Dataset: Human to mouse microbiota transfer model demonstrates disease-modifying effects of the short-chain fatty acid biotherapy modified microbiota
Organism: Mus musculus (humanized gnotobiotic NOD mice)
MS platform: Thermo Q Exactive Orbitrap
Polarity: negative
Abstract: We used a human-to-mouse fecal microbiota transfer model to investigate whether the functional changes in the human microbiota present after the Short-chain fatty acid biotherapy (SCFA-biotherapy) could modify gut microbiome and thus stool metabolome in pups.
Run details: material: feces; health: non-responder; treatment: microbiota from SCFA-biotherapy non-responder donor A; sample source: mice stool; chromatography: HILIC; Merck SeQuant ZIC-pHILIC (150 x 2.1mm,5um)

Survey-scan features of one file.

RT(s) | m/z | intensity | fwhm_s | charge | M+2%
731 | 347.0955 | 6.5e5 | 15 | - | -
731 | 240.0988 | 4.9e5 | 36 | - | -
731 | 259.1181 | 3.6e5 | 70 | - | -
731 | 347.1456 | 3.3e5 | 45 | - | -
731 | 299.0990 | 3.1e5 | 20 | - | -
731 | 246.1093 | 2.9e5 | 21 | - | -
731 | 315.0693 | 2.7e5 | 8 | - | -
731 | 411.1395 | 2.5e5 | 10 | - | -
731 | 147.0298 | 2.4e5 | 23 | - | -
731 | 414.1633 | 2.3e5 | 19 | - | -
731 | 323.1175 | 2.3e5 | 17 | - | -
732 | 128.0716 | 1.2e6 | 15 | - | -
732 | 171.0274 | 1.1e6 | 21 | - | -
732 | 316.0659 | 9.9e5 | 19 | - | -
732 | 211.0197 | 4.3e5 | 17 | - | -
732 | 222.0981 | 3.9e5 | 26 | - | -
732 | 225.0494 | 3.8e5 | 21 | - | -
732 | 569.1136 | 3.0e5 | 27 | - | -
732 | 285.1456 | 2.3e5 | 8 | - | -
733 | 276.1085 | 9.9e5 | 41 | - | -
733 | 337.0946 | 6.9e5 | 15 | - | -
733 | 204.0515 | 4.8e5 | 24 | - | -
733 | 149.0553 | 4.5e5 | 14 | - | -
733 | 358.1496 | 3.6e5 | 21 | - | -
733 | 440.1397 | 3.3e5 | 27 | - | -
734 | 409.0417 | 2.0e6 | 51 | 1 | -
734 | 302.0453 | 5.0e5 | 11 | - | -
734 | 473.1503 | 4.6e5 | 17 | - | -
734 | 329.1096 | 3.1e5 | 16 | - | -
734 | 217.1083 | 3.0e5 | 17 | - | -
734 | 448.1458 | 2.9e5 | 28 | - | -
735 | 295.0875 | 8.4e5 | 17 | - | -
735 | 149.0331 | 6.0e5 | 18 | - | -
735 | 218.9944 | 3.3e5 | 13 | - | -
735 | 343.2095 | 2.5e5 | 13 | - | -
735 | 237.0403 | 2.5e5 | 79 | - | -
735 | 301.0568 | 2.4e5 | 31 | - | -
736 | 145.0617 | 5.0e5 | 15 | - | -
736 | 385.0234 | 4.6e5 | 27 | - | -
736 | 313.0734 | 3.9e5 | 42 | - | -
736 | 287.1373 | 2.4e5 | 17 | - | -
737 | 333.1455 | 9.6e5 | 13 | - | -
737 | 179.0349 | 8.2e5 | 22 | - | -
737 | 244.0938 | 4.6e5 | 21 | - | -
737 | 162.0308 | 3.9e5 | 23 | - | -
737 | 149.0292 | 3.2e5 | 10 | - | -
737 | 389.1668 | 3.0e5 | 19 | - | -
737 | 355.1279 | 2.5e5 | 9 | - | -
738 | 258.0614 | 5.7e5 | 57 | - | -
738 | 268.0131 | 3.1e5 | 16 | - | -
738 | 372.1285 | 2.5e5 | 8 | - | -
739 | 431.0235 | 5.6e5 | 33 | - | -
739 | 453.1722 | 3.5e5 | 11 | - | -
739 | 362.1280 | 3.0e5 | 39 | - | -
739 | 259.0709 | 2.9e5 | 7 | - | -
739 | 329.0859 | 2.5e5 | 17 | - | -
739 | 170.0457 | 2.4e5 | 23 | - | -
739 | 234.0617 | 2.3e5 | 10 | - | -
740 | 239.1148 | 1.0e6 | 15 | - | -
740 | 214.0719 | 6.7e5 | 27 | - | -
740 | 372.2243 | 4.3e5 | 33 | - | -
740 | 290.0444 | 3.8e5 | 26 | - | -
740 | 396.1293 | 3.3e5 | 34 | - | -
740 | 188.0928 | 3.3e5 | 20 | - | -
740 | 261.0974 | 3.2e5 | 44 | - | -
740 | 207.0080 | 2.5e5 | 13 | - | -
740 | 434.1293 | 2.4e5 | 5 | - | -
740 | 338.1105 | 2.4e5 | 5 | - | -
740 | 122.0854 | 1.4e6 | 16 | - | -
740 | 381.0278 | 1.0e6 | 25 | - | -
740 | 294.9033 | 9.9e5 | 87 | - | -
740 | 387.1401 | 5.6e5 | 25 | - | -
740 | 134.0472 | 3.3e5 | 42 | - | -
740 | 470.1515 | 3.0e5 | 38 | - | -
741 | 290.1152 | 5.4e5 | 32 | - | -
741 | 246.0614 | 3.2e5 | 13 | - | -
741 | 321.1011 | 2.7e5 | 40 | - | -
741 | 132.0665 | 2.5e5 | 15 | - | -
741 | 171.0663 | 2.4e5 | 19 | - | -
742 | 272.1248 | 6.9e5 | 15 | - | -
742 | 205.0828 | 5.8e5 | 35 | - | -
742 | 181.0175 | 4.4e5 | 16 | - | -
742 | 176.0564 | 4.3e5 | 19 | - | -
742 | 219.1753 | 2.9e5 | 101 | - | -
742 | 306.0206 | 2.9e5 | 25 | - | -
743 | 383.0249 | 6.2e5 | 21 | - | -
743 | 276.0493 | 3.7e5 | 38 | - | -
743 | 357.1415 | 2.8e5 | 10 | - | -
743 | 359.0753 | 2.3e5 | 15 | - | -
744 | 117.0749 | 6.9e5 | 15 | - | -
744 | 387.2242 | 5.2e5 | 23 | - | -
744 | 603.1640 | 3.6e5 | 15 | - | -
744 | 294.0592 | 3.6e5 | 26 | - | -
744 | 345.2139 | 3.6e5 | 35 | - | -
744 | 355.1626 | 3.0e5 | 15 | - | -
744 | 279.0921 | 2.7e5 | 15 | - | -
745 | 173.0817 | 1.8e6 | 17 | 1 | -
745 | 160.0614 | 1.8e6 | 31 | - | -
745 | 320.0985 | 1.6e6 | 43 | - | -
745 | 398.1313 | 6.3e5 | 20 | - | -
745 | 210.0771 | 5.6e5 | 35 | - | -
745 | 209.0124 | 4.0e5 | 33 | - | -
745 | 309.0611 | 3.0e5 | 15 | - | -
745 | 450.1610 | 3.0e5 | 86 | - | -
745 | 132.5354 | 2.6e5 | 10 | - | -
745 | 382.1371 | 2.5e5 | 15 | - | -
746 | 244.0203 | 1.0e6 | 23 | - | -
746 | 187.1087 | 1.0e6 | 14 | - | -
746 | 152.9861 | 5.7e5 | 13 | - | -
746 | 315.1198 | 5.2e5 | 32 | - | -
746 | 417.1296 | 4.7e5 | 18 | - | -
746 | 272.9217 | 4.6e5 | 71 | - | -
746 | 304.0413 | 4.1e5 | 31 | - | -
746 | 238.0819 | 2.4e5 | 13 | - | -
747 | 312.0699 | 2.4e6 | 42 | - | -
747 | 208.0611 | 4.8e5 | 20 | - | -
747 | 614.1919 | 4.4e5 | 36 | - | -
747 | 238.1084 | 3.5e5 | 19 | - | -
747 | 507.1939 | 3.5e5 | 17 | - | -
747 | 256.1188 | 2.9e5 | 17 | - | -
747 | 373.2084 | 2.9e5 | 31 | - | -
747 | 408.1505 | 2.9e5 | 66 | - | -
748 | 216.0988 | 2.3e6 | 19 | - | -
748 | 150.0170 | 8.0e5 | 23 | - | -
748 | 290.1416 | 5.4e5 | 8 | - | -
748 | 150.0421 | 4.6e5 | 19 | - | -
748 | 185.0930 | 2.7e5 | 30 | - | -
749 | 334.0516 | 9.7e5 | 27 | 1 | -
749 | 581.1828 | 5.6e5 | 19 | - | -
749 | 458.1534 | 2.5e5 | 22 | - | -
750 | 278.0880 | 1.5e6 | 30 | - | -
750 | 282.0594 | 9.8e5 | 26 | - | -
750 | 212.0560 | 8.8e5 | 59 | - | -
750 | 363.1284 | 2.8e5 | 20 | - | -
750 | 316.0411 | 2.8e5 | 46 | - | -
750 | 273.1452 | 2.3e5 | 17 | - | -
750 | 140.9780 | 2.0e6 | 111 | - | -
750 | 165.0767 | 2.0e6 | 16 | - | -
750 | 216.0876 | 9.6e5 | 58 | - | -
750 | 89.0240 | 6.9e5 | 7 | - | -
750 | 365.1352 | 6.1e5 | 20 | - | -
750 | 585.1210 | 3.9e5 | 18 | - | -
750 | 414.1395 | 3.5e5 | 36 | - | -
750 | 679.3576 | 2.3e5 | 9 | - | -
751 | 180.0777 | 2.1e6 | 22 | - | -
751 | 361.1258 | 1.1e6 | 46 | - | -
751 | 228.0987 | 9.7e5 | 16 | - | -
751 | 202.0356 | 6.5e5 | 15 | - | -
751 | 396.0518 | 5.5e5 | 19 | - | -
751 | 346.1136 | 5.0e5 | 22 | - | -
751 | 220.0727 | 4.7e5 | 19 | - | -
751 | 227.0669 | 4.6e5 | 12 | - | -
751 | 242.0526 | 3.6e5 | 24 | - | -
751 | 197.0560 | 3.0e5 | 25 | - | -
751 | 295.1289 | 2.8e5 | 7 | - | -
751 | 290.1318 | 2.7e5 | 20 | - | -
751 | 156.0666 | 2.7e5 | 5 | - | -
751 | 222.0079 | 2.6e5 | 20 | - | -
751 | 122.9748 | 2.5e5 | 11 | - | -
751 | 264.1090 | 2.5e5 | 31 | - | -
751 | 217.0355 | 2.5e5 | 13 | - | -
752 | 206.9497 | 2.4e6 | 92 | - | -
752 | 200.0675 | 2.3e6 | 19 | - | -
752 | 563.1397 | 2.1e6 | 25 | - | -
752 | 136.0879 | 1.3e6 | 17 | - | -
752 | 233.1028 | 8.5e5 | 21 | - | -
752 | 175.0721 | 8.1e5 | 29 | - | -
752 | 185.0124 | 4.0e5 | 13 | - | -
752 | 203.9971 | 3.5e5 | 19 | - | -
752 | 326.0232 | 2.8e5 | 16 | - | -
752 | 281.0662 | 2.5e5 | 63 | - | -
753 | 341.1466 | 1.1e6 | 19 | - | -
753 | 202.0600 | 7.4e5 | 21 | - | -
753 | 315.0871 | 4.5e5 | 32 | - | -
753 | 87.0086 | 3.7e5 | 68 | - | -
753 | 191.0197 | 3.4e5 | 14 | - | -
753 | 583.1966 | 3.3e5 | 20 | - | -
753 | 193.0352 | 3.0e5 | 8 | - | -
753 | 366.1381 | 2.7e5 | 33 | - | -
753 | 174.0407 | 2.6e5 | 24 | - | -
753 | 616.1978 | 2.5e5 | 13 | - | -
754 | 249.0050 | 9.0e5 | 16 | - | -
754 | 145.9835 | 6.5e5 | 84 | - | -
754 | 336.0677 | 6.4e5 | 18 | - | -
754 | 144.1028 | 5.1e5 | 12 | - | -
754 | 214.0914 | 4.5e5 | 14 | - | -
754 | 226.9998 | 4.1e5 | 12 | - | -
754 | 401.1669 | 3.8e5 | 89 | - | -
754 | 144.9575 | 3.8e5 | 15 | - | -
754 | 483.1821 | 3.7e5 | 15 | - | -
754 | 223.0610 | 2.6e5 | 7 | - | -
754 | 173.0454 | 2.6e5 | 45 | - | -
754 | 200.9838 | 2.4e5 | 19 | - | -
755 | 531.1495 | 1.8e6 | 13 | 1 | -
755 | 89.0240 | 9.3e5 | 8 | - | -
755 | 137.0355 | 6.8e5 | 17 | - | -
755 | 564.1431 | 6.2e5 | 24 | - | -
755 | 596.2272 | 6.0e5 | 15 | - | -
755 | 382.1383 | 3.0e5 | 24 | - | -
755 | 352.0643 | 2.8e5 | 31 | - | -
755 | 171.0663 | 2.7e5 | 34 | - | -
755 | 268.9242 | 2.6e5 | 65 | - | -
755 | 301.0358 | 2.4e5 | 77 | - | -
755 | 369.1658 | 2.3e5 | 20 | - | -
756 | 300.1201 | 2.3e6 | 19 | 1 | -
756 | 285.1092 | 1.4e6 | 15 | - | -
756 | 360.1603 | 1.1e6 | 25 | - | -
756 | 101.0241 | 8.8e5 | 68 | - | -
756 | 195.0774 | 6.0e5 | 17 | - | -
756 | 322.1010 | 4.0e5 | 13 | - | -
756 | 261.0874 | 3.9e5 | 15 | - | -
756 | 174.9681 | 3.7e5 | 14 | - | -
756 | 243.0985 | 3.7e5 | 63 | - | -
756 | 96.9881 | 3.1e5 | 80 | - | -
756 | 281.1258 | 2.7e5 | 10 | - | -
757 | 314.0857 | 2.3e6 | 22 | - | -
757 | 409.0831 | 4.4e5 | 15 | - | -
757 | 160.0978 | 3.9e5 | 15 | - | -
757 | 182.0128 | 2.9e5 | 9 | - | -
757 | 275.0230 | 2.7e5 | 17 | - | -
758 | 165.0668 | 1.7e6 | 18 | 1 | -
758 | 184.0612 | 6.8e5 | 22 | - | -
758 | 282.0839 | 6.8e5 | 15 | - | -
758 | 155.0018 | 6.1e5 | 12 | - | -
758 | 234.0978 | 5.5e5 | 20 | - | -
758 | 159.0409 | 5.0e5 | 18 | - | -
758 | 317.0721 | 4.2e5 | 14 | - | -
758 | 298.1051 | 3.7e5 | 31 | - | -
758 | 379.1503 | 3.7e5 | 15 | - | -
758 | 226.9795 | 3.1e5 | 4 | - | -
758 | 206.9967 | 2.4e5 | 14 | - | -
759 | 268.0824 | 1.3e6 | 28 | - | -
759 | 389.1059 | 1.0e6 | 25 | - | -
759 | 255.0984 | 7.5e5 | 18 | - | -
759 | 120.0697 | 6.8e5 | 14 | - | -
759 | 297.1205 | 5.0e5 | 33 | - | -
759 | 198.0393 | 3.0e5 | 15 | - | -
759 | 101.9889 | 2.9e5 | 62 | - | -
759 | 155.0349 | 2.7e5 | 58 | - | -
759 | 278.0453 | 2.6e5 | 14 | - | -
759 | 347.1452 | 2.3e5 | 24 | - | -
760 | 448.1085 | 1.5e6 | 23 | - | -
760 | 201.0770 | 1.0e6 | 46 | - | -
760 | 220.0826 | 7.3e5 | 26 | - | -
760 | 132.0301 | 6.0e5 | 18 | - | -
760 | 215.0329 | 4.1e5 | 15 | - | -
760 | 321.0284 | 3.5e5 | 15 | - | -
760 | 379.1240 | 3.3e5 | 50 | - | -
760 | 470.0896 | 3.0e5 | 22 | - | -
760 | 256.2363 | 2.8e5 | 67 | - | -
760 | 574.1791 | 2.3e5 | 16 | - | -
760 | 366.1152 | 9.5e5 | 22 | - | -
760 | 252.0878 | 7.1e5 | 42 | - | -
760 | 168.0777 | 6.1e5 | 15 | - | -
760 | 511.2512 | 2.9e5 | 15 | - | -
760 | 160.0402 | 2.7e5 | 21 | - | -
761 | 381.1392 | 1.2e6 | 21 | - | -
761 | 152.0829 | 3.9e5 | 22 | - | -
761 | 403.1213 | 3.9e5 | 25 | - | -
761 | 411.0884 | 3.0e5 | 23 | - | -
762 | 337.1137 | 2.1e6 | 28 | - | -
762 | 191.0560 | 1.9e6 | 28 | - | -
762 | 330.0608 | 1.1e6 | 15 | - | -
762 | 449.1315 | 7.8e5 | 39 | - | -
762 | 266.0781 | 7.4e5 | 24 | - | -
762 | 228.0623 | 7.1e5 | 17 | - | -
762 | 245.0431 | 6.4e5 | 17 | - | -
762 | 276.1388 | 5.1e5 | 15 | - | -
762 | 359.0961 | 4.9e5 | 21 | - | -
762 | 158.0822 | 4.4e5 | 33 | - | -
762 | 312.9142 | 3.7e5 | 67 | - | -
762 | 361.1615 | 3.4e5 | 18 | - | -
762 | 282.2519 | 2.7e5 | 51 | - | -
762 | 228.9572 | 2.5e5 | 66 | - | -
762 | 532.0890 | 2.3e5 | 14 | - | -
763 | 154.0620 | 1.1e6 | 22 | - | -
763 | 287.0522 | 9.0e5 | 14 | - | -
763 | 273.1091 | 8.4e5 | 19 | - | -
763 | 391.1359 | 7.4e5 | 22 | - | -
763 | 373.1255 | 5.3e5 | 23 | - | -
763 | 339.0724 | 4.7e5 | 16 | - | -
763 | 227.0665 | 2.8e5 | 5 | - | -
764 | 175.0610 | 1.0e6 | 24 | - | -
764 | 257.0779 | 8.4e5 | 33 | - | -
764 | 173.0647 | 5.4e5 | 27 | - | -
764 | 288.0723 | 5.2e5 | 46 | - | -
764 | 321.0655 | 2.8e5 | 17 | - | -
764 | 223.0609 | 2.5e5 | 4 | - | -
764 | 470.2650 | 2.4e5 | 33 | - | -
765 | 281.0881 | 7.9e5 | 35 | - | -
765 | 287.1250 | 5.1e5 | 24 | - | -
765 | 286.1884 | 3.8e5 | 25 | - | -
765 | 124.0015 | 3.5e5 | 70 | - | -
765 | 130.0508 | 3.1e5 | 36 | - | -
766 | 194.0822 | 2.9e5 | 27 | - | -
767 | 156.0778 | 4.8e5 | 14 | - | -
768 | 334.8961 | 6.1e5 | 67 | - | -
768 | 439.1560 | 4.4e5 | 26 | - | -
768 | 218.1032 | 4.2e5 | 35 | - | -
768 | 169.0176 | 3.5e5 | 10 | - | -
768 | 345.1663 | 2.7e5 | 29 | - | -
768 | 213.0073 | 2.5e5 | 32 | - | -
769 | 194.0433 | 1.4e6 | 31 | - | -
769 | 347.1106 | 1.3e6 | 24 | - | -
769 | 122.0247 | 9.4e5 | 15 | - | -
769 | 299.0880 | 7.5e5 | 15 | - | -
769 | 283.0936 | 5.2e5 | 20 | - | -
769 | 258.1821 | 3.4e5 | 24 | - | -
769 | 296.1008 | 3.1e5 | 29 | - | -
769 | 199.0281 | 3.1e5 | 19 | - | -
769 | 385.1609 | 2.9e5 | 43 | - | -
769 | 338.1166 | 2.8e5 | 20 | - | -
769 | 180.9580 | 2.6e5 | 82 | - | -
769 | 207.0394 | 2.4e5 | 15 | - | -
769 | 300.0076 | 2.4e5 | 5 | - | -
770 | 196.0725 | 7.5e5 | 18 | - | -
770 | 315.2035 | 5.8e5 | 42 | - | -
770 | 220.0285 | 3.5e5 | 15 | - | -
770 | 130.0226 | 3.0e5 | 23 | - | -
770 | 218.0546 | 2.8e5 | 16 | - | -
770 | 405.0707 | 1.2e6 | 109 | - | -
770 | 224.0674 | 4.3e5 | 14 | - | -
770 | 140.9656 | 3.7e5 | 120 | - | -
770 | 330.1310 | 3.0e5 | 46 | - | -
770 | 387.2241 | 2.8e5 | 15 | - | -
770 | 184.0979 | 2.5e5 | 12 | - | -
770 | 221.0124 | 2.3e5 | 14 | - | -
771 | 167.0131 | 9.5e5 | 13 | - | -
771 | 126.9049 | 4.0e5 | 24 | - | -
771 | 295.0673 | 3.8e5 | 18 | - | -
772 | 190.0720 | 1.8e6 | 21 | 1 | -
772 | 154.0145 | 5.7e5 | 25 | - | -
772 | 118.0509 | 4.0e5 | 25 | - | -
772 | 360.1292 | 2.6e5 | 22 | - | -
772 | 85.0294 | 2.5e5 | 43 | - | -
773 | 284.0754 | 9.5e5 | 43 | - | -
773 | 162.0771 | 8.9e5 | 15 | - | -
773 | 193.0715 | 7.6e5 | 25 | - | -
773 | 185.0454 | 3.0e5 | 59 | - | -
773 | 277.0925 | 2.7e5 | 41 | - | -
773 | 221.0458 | 2.3e5 | 18 | - | -
774 | 217.0463 | 2.2e6 | 17 | - | -
774 | 225.0494 | 3.8e5 | 35 | - | -
774 | 161.0565 | 3.6e5 | 42 | - | -
774 | 368.0980 | 3.2e5 | 58 | - | -
774 | 306.0578 | 2.6e5 | 25 | - | -
774 | 144.0301 | 2.3e5 | 26 | - | -
775 | 284.0445 | 1.0e6 | 21 | - | -
775 | 302.0877 | 7.8e5 | 32 | 1 | -
775 | 468.1725 | 4.5e5 | 55 | - | -
775 | 183.0275 | 3.6e5 | 15 | - | -
775 | 197.0680 | 2.5e5 | 20 | - | -
776 | 159.0298 | 3.6e5 | 47 | - | -
776 | 319.1149 | 3.2e5 | 28 | - | -
776 | 311.0771 | 2.7e5 | 25 | - | -
776 | 139.0377 | 2.6e5 | 7 | - | -
776 | 327.1312 | 2.3e5 | 40 | - | -
777 | 288.1222 | 1.1e6 | 40 | - | -
777 | 222.9148 | 4.4e5 | 110 | - | -
777 | 99.0450 | 3.9e5 | 13 | - | -
777 | 390.1382 | 2.6e5 | 40 | - | -
777 | 431.0651 | 2.3e5 | 17 | - | -
778 | 220.1189 | 1.9e6 | 13 | 1 | -
778 | 177.0667 | 9.4e5 | 16 | - | -
778 | 121.0406 | 7.8e5 | 16 | - | -
778 | 269.0660 | 6.8e5 | 71 | - | -
778 | 263.0969 | 6.1e5 | 34 | - | -
778 | 316.0879 | 3.5e5 | 17 | - | -
778 | 326.0837 | 3.2e5 | 15 | - | -
778 | 389.1298 | 2.6e5 | 25 | - | -
778 | 276.0546 | 2.5e5 | 29 | - | -
778 | 268.0132 | 2.4e5 | 24 | - | -
779 | 158.1185 | 1.5e6 | 14 | - | -
779 | 152.9957 | 1.2e6 | 15 | - | -
779 | 348.0812 | 6.5e5 | 16 | - | -
779 | 201.0880 | 3.1e5 | 25 | - | -
779 | 186.0883 | 2.3e5 | 19 | - | -
780 | 113.0356 | 1.4e6 | 17 | - | -
780 | 167.0209 | 1.0e6 | 14 | - | -
780 | 289.0691 | 8.1e5 | 19 | - | -
780 | 239.0765 | 6.5e5 | 25 | - | -
780 | 135.0561 | 5.8e5 | 16 | - | -
780 | 185.0124 | 5.4e5 | 14 | - | -
780 | 307.0966 | 3.5e5 | 17 | - | -
780 | 195.0387 | 3.3e5 | 18 | - | -
780 | 110.0246 | 2.9e5 | 29 | - | -
780 | 255.0622 | 2.7e5 | 17 | - | -
780 | 123.0562 | 1.8e6 | 16 | - | -
780 | 362.1832 | 1.5e6 | 18 | 1 | -
780 | 242.0411 | 1.0e6 | 17 | - | -
780 | 232.0934 | 4.0e5 | 47 | - | -
780 | 132.0665 | 3.8e5 | 17 | - | -
780 | 203.0926 | 3.7e5 | 21 | - | -
780 | 165.0549 | 3.5e5 | 8 | - | -
780 | 246.0612 | 3.1e5 | 30 | - | -
780 | 434.1651 | 2.3e5 | 6 | - | -
781 | 89.0241 | 7.5e5 | 5 | - | -
781 | 267.0972 | 3.2e5 | 27 | - | -
781 | 384.1645 | 2.9e5 | 15 | - | -
781 | 406.0743 | 2.6e5 | 86 | - | -
